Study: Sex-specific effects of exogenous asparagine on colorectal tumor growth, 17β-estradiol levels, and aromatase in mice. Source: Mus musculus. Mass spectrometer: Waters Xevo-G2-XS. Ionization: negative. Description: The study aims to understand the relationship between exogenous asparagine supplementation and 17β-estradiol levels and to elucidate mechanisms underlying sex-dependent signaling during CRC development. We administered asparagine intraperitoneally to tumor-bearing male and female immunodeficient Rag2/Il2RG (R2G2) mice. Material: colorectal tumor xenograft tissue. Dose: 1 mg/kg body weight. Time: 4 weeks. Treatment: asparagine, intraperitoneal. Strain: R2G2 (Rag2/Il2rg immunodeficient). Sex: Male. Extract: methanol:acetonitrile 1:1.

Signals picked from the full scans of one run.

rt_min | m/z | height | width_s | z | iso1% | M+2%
3.76 | 171.075 | 3.2e3 | 12 | - | - | -
3.77 | 255.232 | 1.8e3 | 4 | - | - | -
3.78 | 844.601 | 1.1e3 | 21 | 1 | 58 | -
3.78 | 552.326 | 4.3e3 | 4 | 1 | 26 | 7
3.79 | 619.285 | 3.7e3 | 3 | 1 | 35 | -
3.79 | 572.293 | 1.2e3 | 3 | 1 | 30 | -
3.80 | 550.313 | 8.3e3 | 3 | 1 | 28 | -
3.80 | 188.053 | 2.8e3 | 5 | - | - | -
3.80 | 568.265 | 2.7e3 | 3 | 1 | 31 | 21
3.80 | 153.028 | 2.0e3 | 4 | - | - | -
3.80 | 792.569 | 1.1e3 | 8 | 1 | 47 | -
3.80 | 243.059 | 9.0e3 | 6 | - | - | -
3.81 | 599.318 | 6.1e3 | 3 | 1 | 33 | 11
3.82 | 544.263 | 2.1e3 | 5 | 1 | 31 | -
3.82 | 394.161 | 1.9e3 | 4 | 1 | 25 | -
3.82 | 548.296 | 1.7e3 | 3 | 1 | 32 | -
3.83 | 447.189 | 3.8e3 | 3 | 1 | 22 | 8
3.83 | 597.306 | 2.7e3 | 3 | 1 | 35 | -
3.83 | 411.083 | 1.5e3 | 2 | - | - | -
3.83 | 527.303 | 1.1e3 | 3 | - | - | -
3.83 | 437.264 | 1.1e4 | 3 | 1 | 22 | 4
3.83 | 124.005 | 9.4e3 | 4 | 1 | 4 | 5
3.83 | 597.300 | 2.9e3 | 4 | 1 | 33 | -
3.83 | 411.077 | 1.5e3 | 4 | - | - | -
3.83 | 357.010 | 1.2e3 | 2 | - | - | -
3.83 | 281.244 | 1.1e3 | 3 | - | - | -
3.84 | 692.314 | 2.9e3 | 3 | 1 | 33 | 19
3.84 | 546.279 | 2.6e3 | 6 | 1 | 30 | -
3.84 | 714.293 | 1.9e3 | 3 | 1 | 40 | 19
3.84 | 1049.601 | 1.3e3 | 2 | 1 | 46 | 23
3.84 | 330.073 | 1.2e3 | 3 | - | - | -
3.84 | 357.015 | 1.2e3 | 4 | - | - | -
3.85 | 435.250 | 4.0e3 | 3 | 1 | 23 | -
3.86 | 595.287 | 1.3e3 | 3 | 1 | 25 | -
3.87 | 645.298 | 1.3e3 | 4 | - | - | -
3.87 | 216.999 | 2.0e3 | 19 | - | - | -
3.87 | 835.533 | 1.1e3 | 3 | - | - | -
3.88 | 520.265 | 4.2e3 | 3 | 1 | 34 | -
3.88 | 571.287 | 1.2e3 | 3 | - | - | -
3.88 | 253.046 | 1.2e3 | 5 | - | - | -
3.88 | 647.317 | 2.5e3 | 3 | 1 | 34 | 14
3.89 | 496.268 | 5.0e3 | 3 | 1 | 25 | 5
3.89 | 643.287 | 2.9e3 | 3 | 1 | 42 | -
3.89 | 255.229 | 2.1e3 | 16 | - | - | -
3.90 | 625.332 | 2.0e3 | 3 | 1 | 36 | -
3.90 | 341.082 | 1.2e3 | 5 | - | - | -
3.91 | 623.317 | 4.9e3 | 5 | 1 | 31 | -
3.91 | 804.571 | 1.1e3 | 6 | - | - | -
3.92 | 494.250 | 1.9e3 | 3 | 1 | 19 | -
3.92 | 835.528 | 1.2e3 | 11 | - | - | -
3.94 | 312.995 | 1.3e3 | 2 | - | - | -
3.94 | 1199.644 | 1.3e3 | 2 | - | - | -
3.94 | 146.044 | 1.4e3 | 3 | - | - | -
3.94 | 681.320 | 1.3e3 | 4 | - | - | -
3.94 | 281.247 | 1.2e3 | 33 | - | - | -
3.95 | 190.070 | 2.8e3 | 4 | - | - | -
3.95 | 224.066 | 2.7e3 | 9 | - | - | -
3.96 | 1022.656 | 2.3e3 | 4 | 1 | 58 | -
3.96 | 180.076 | 1.6e3 | 7 | - | - | -
3.96 | 283.263 | 1.2e3 | 7 | - | - | -
3.96 | 1082.681 | 4.9e3 | 4 | 1 | 59 | 32
3.97 | 116.034 | 2.9e3 | 5 | - | - | -
3.97 | 1068.668 | 2.2e3 | 4 | 1 | 66 | -
3.98 | 595.286 | 1.2e4 | 3 | 1 | 34 | -
3.99 | 337.122 | 1.2e3 | 4 | - | - | -
3.99 | 281.244 | 1.1e3 | 5 | - | - | -
4.00 | 248.019 | 2.5e3 | 4 | - | - | -
4.01 | 169.059 | 1.4e3 | 7 | - | - | -
4.02 | 119.033 | 8.3e3 | 11 | 1 | 5 | -
4.02 | 390.149 | 2.8e3 | 7 | 1 | 18 | -
4.02 | 340.122 | 2.3e3 | 6 | - | - | -
4.02 | 353.103 | 1.6e3 | 4 | - | - | -
4.03 | 130.049 | 7.0e3 | 4 | 1 | 7 | -
4.03 | 351.138 | 4.6e3 | 4 | 1 | 19 | -
4.03 | 191.018 | 2.9e3 | 8 | - | - | -
4.03 | 353.097 | 1.6e3 | 8 | - | - | -
4.03 | 354.099 | 1.2e3 | 4 | 1 | 22 | -
4.03 | 569.270 | 4.8e3 | 3 | 1 | 31 | -
4.03 | 257.061 | 1.6e3 | 5 | - | - | -
4.04 | 188.018 | 2.3e3 | 15 | - | - | -
4.04 | 88.039 | 2.1e3 | 4 | - | - | -
4.04 | 441.170 | 1.2e3 | 6 | - | - | -
4.05 | 258.053 | 4.6e3 | 9 | - | - | -
4.06 | 248.971 | 4.6e3 | 6 | - | - | -
4.06 | 363.138 | 2.0e3 | 4 | - | - | -
4.06 | 281.244 | 1.1e3 | 2 | - | - | -
4.07 | 354.105 | 1.1e3 | 3 | - | - | -
4.08 | 142.049 | 2.0e3 | 4 | - | - | -
4.08 | 256.057 | 1.2e4 | 8 | - | - | -
4.08 | 283.077 | 1.1e4 | 7 | - | - | -
4.08 | 308.106 | 1.6e3 | 5 | - | - | -
4.08 | 257.058 | 1.3e3 | 3 | - | - | -
4.09 | 885.553 | 1.4e3 | 2 | 1 | 55 | -
4.09 | 126.018 | 1.1e3 | 25 | - | - | -
4.10 | 761.580 | 1.2e3 | 21 | - | - | -
4.11 | 147.043 | 8.4e3 | 6 | 1 | 12 | -
4.13 | 203.081 | 9.3e3 | 6 | 1 | 14 | -
4.13 | 1079.408 | 1.9e3 | 3 | 1 | 67 | -
4.13 | 796.319 | 1.7e3 | 3 | 1 | 39 | -
4.13 | 513.228 | 1.3e3 | 3 | 1 | 27 | -
4.14 | 601.146 | 1.5e3 | 3 | 1 | 41 | -
4.14 | 150.040 | 7.5e3 | 5 | - | - | -
4.14 | 848.266 | 4.9e3 | 4 | 1 | 40 | 12
4.14 | 870.244 | 1.3e3 | 4 | 1 | 44 | -
4.14 | 1153.338 | 1.2e3 | 4 | 1 | 58 | -
4.15 | 1131.354 | 2.8e3 | 3 | 1 | 50 | 18
4.15 | 503.172 | 1.1e3 | 6 | - | - | -
4.15 | 1151.705 | 8.0e3 | 3 | 1 | 65 | 24
4.16 | 587.156 | 4.4e3 | 5 | 1 | 29 | 8
4.16 | 769.262 | 1.7e3 | 4 | - | - | -
4.16 | 603.143 | 1.3e3 | 1 | 1 | 36 | -
4.17 | 258.053 | 1.6e3 | 5 | 1 | 16 | -
4.17 | 885.544 | 1.2e3 | 19 | - | - | -
4.19 | 668.269 | 1.5e3 | 2 | 1 | 37 | -
4.21 | 220.081 | 7.1e3 | 5 | - | - | -
4.22 | 351.174 | 7.0e3 | 4 | 1 | 19 | -
4.22 | 367.131 | 3.2e3 | 5 | - | - | -
4.23 | 146.044 | 4.9e3 | 4 | - | - | -
4.25 | 308.109 | 1.4e3 | 11 | - | - | -
4.25 | 229.142 | 2.7e3 | 7 | - | - | -
4.26 | 199.036 | 2.2e3 | 5 | 1 | 13 | -
4.26 | 353.100 | 1.3e3 | 6 | - | - | -
4.26 | 184.071 | 4.2e3 | 10 | 1 | 12 | -
4.26 | 157.060 | 1.7e3 | 5 | - | - | -
4.27 | 405.160 | 1.7e3 | 10 | 1 | 21 | -
4.28 | 165.032 | 9.0e3 | 5 | 1 | 9 | 6
4.29 | 88.039 | 1.5e3 | 4 | - | - | -
4.30 | 437.210 | 6.3e3 | 3 | 1 | 23 | -
4.30 | 116.034 | 3.9e3 | 5 | - | - | -
4.30 | 146.080 | 1.7e3 | 3 | - | - | -
4.30 | 284.081 | 1.1e3 | 2 | - | - | -
4.31 | 152.995 | 1.5e3 | 4 | - | - | -
4.33 | 340.122 | 2.6e3 | 6 | 1 | 20 | -
4.33 | 353.101 | 1.3e3 | 6 | - | - | -
4.34 | 354.102 | 1.7e3 | 12 | - | - | -
4.35 | 133.012 | 3.9e3 | 26 | - | - | -
4.36 | 351.174 | 6.1e3 | 5 | 1 | 18 | -
4.36 | 324.090 | 2.0e3 | 13 | - | - | -
4.36 | 495.207 | 1.4e3 | 4 | 1 | 39 | -
4.36 | 103.002 | 2.1e3 | 16 | - | - | -
4.36 | 174.038 | 1.3e3 | 10 | - | - | -
4.37 | 136.004 | 2.6e3 | 3 | 1 | 8 | -
4.37 | 144.028 | 2.4e3 | 17 | - | - | -
4.37 | 357.092 | 2.0e3 | 2 | - | - | -
4.37 | 384.111 | 1.6e3 | 7 | - | - | -
4.38 | 256.057 | 9.6e3 | 7 | - | - | -
4.38 | 163.023 | 3.0e3 | 21 | - | - | -
4.38 | 365.117 | 2.3e3 | 9 | 1 | 20 | -
4.38 | 283.077 | 1.2e4 | 12 | 1 | 10 | -
4.39 | 258.053 | 3.1e3 | 9 | 1 | 13 | -
4.39 | 255.232 | 1.8e3 | 2 | - | - | -
4.40 | 175.016 | 1.6e3 | 3 | 1 | 16 | -
4.40 | 396.108 | 1.6e3 | 3 | 1 | 25 | -
4.41 | 248.971 | 4.1e3 | 16 | - | - | -
4.41 | 255.229 | 1.5e3 | 3 | - | - | -
4.42 | 241.027 | 1.2e3 | 7 | - | - | -
4.44 | 367.134 | 9.9e3 | 5 | 1 | 18 | 5
4.44 | 1167.697 | 2.0e3 | 3 | - | - | -
4.45 | 305.017 | 7.0e3 | 3 | - | - | -
4.46 | 111.018 | 1.2e3 | 4 | - | - | -
4.46 | 198.005 | 1.2e3 | 8 | - | - | -
4.47 | 179.995 | 2.0e3 | 8 | - | - | -
4.48 | 195.042 | 1.9e3 | 4 | - | - | -
4.49 | 216.999 | 3.9e3 | 33 | - | - | -
4.49 | 201.023 | 3.6e3 | 32 | - | - | -
4.49 | 139.024 | 1.8e3 | 10 | - | - | -
4.50 | 182.030 | 4.0e3 | 8 | - | - | -
4.50 | 202.984 | 1.1e3 | 12 | - | - | -
4.50 | 220.078 | 1.1e3 | 3 | - | - | -
4.51 | 369.131 | 2.6e3 | 4 | 1 | 20 | 11
4.52 | 248.968 | 3.6e3 | 7 | - | - | -
4.52 | 323.108 | 3.3e3 | 4 | 1 | 17 | -
4.53 | 102.018 | 2.8e3 | 10 | - | - | -
4.53 | 148.041 | 2.9e3 | 7 | 1 | 12 | 9
4.55 | 256.057 | 2.3e3 | 4 | - | - | -
4.59 | 309.109 | 3.6e3 | 3 | 1 | 15 | -
4.61 | 181.069 | 1.7e3 | 4 | - | - | -
4.61 | 255.229 | 1.5e3 | 7 | 1 | 22 | -
4.62 | 210.998 | 2.5e3 | 3 | - | - | -
4.62 | 270.027 | 7.0e3 | 2 | - | - | -
4.64 | 304.068 | 2.8e3 | 3 | 1 | 14 | -
4.64 | 396.003 | 1.2e3 | 6 | 1 | 31 | -
4.68 | 874.091 | 9.7e3 | 4 | 1 | 35 | 36
4.68 | 1186.625 | 1.1e3 | 5 | - | - | -
4.68 | 749.076 | 1.2e4 | 3 | 1 | 23 | 30
4.68 | 374.035 | 9.9e3 | 3 | - | - | -
4.68 | 624.062 | 9.8e3 | 3 | 1 | 20 | 28
4.68 | 79.956 | 8.3e3 | 4 | - | - | -
4.68 | 999.106 | 6.9e3 | 4 | 1 | 38 | 43
4.68 | 1124.118 | 4.3e3 | 5 | 1 | 53 | 56
4.68 | 106.979 | 2.1e3 | 4 | - | - | -
4.68 | 936.598 | 1.6e3 | 5 | 1 | 75 | 48
4.68 | 271.003 | 1.6e3 | 4 | - | - | -
4.68 | 376.032 | 1.5e3 | 3 | - | - | -
4.69 | 1061.611 | 1.5e3 | 6 | 2 | 76 | -
4.76 | 326.104 | 1.5e3 | 4 | - | - | -
4.78 | 116.069 | 1.1e4 | 8 | 1 | 7 | -
4.78 | 270.027 | 1.2e3 | 3 | - | - | -
4.79 | 215.126 | 1.4e3 | 4 | - | - | -
4.81 | 271.000 | 1.9e3 | 9 | - | - | -
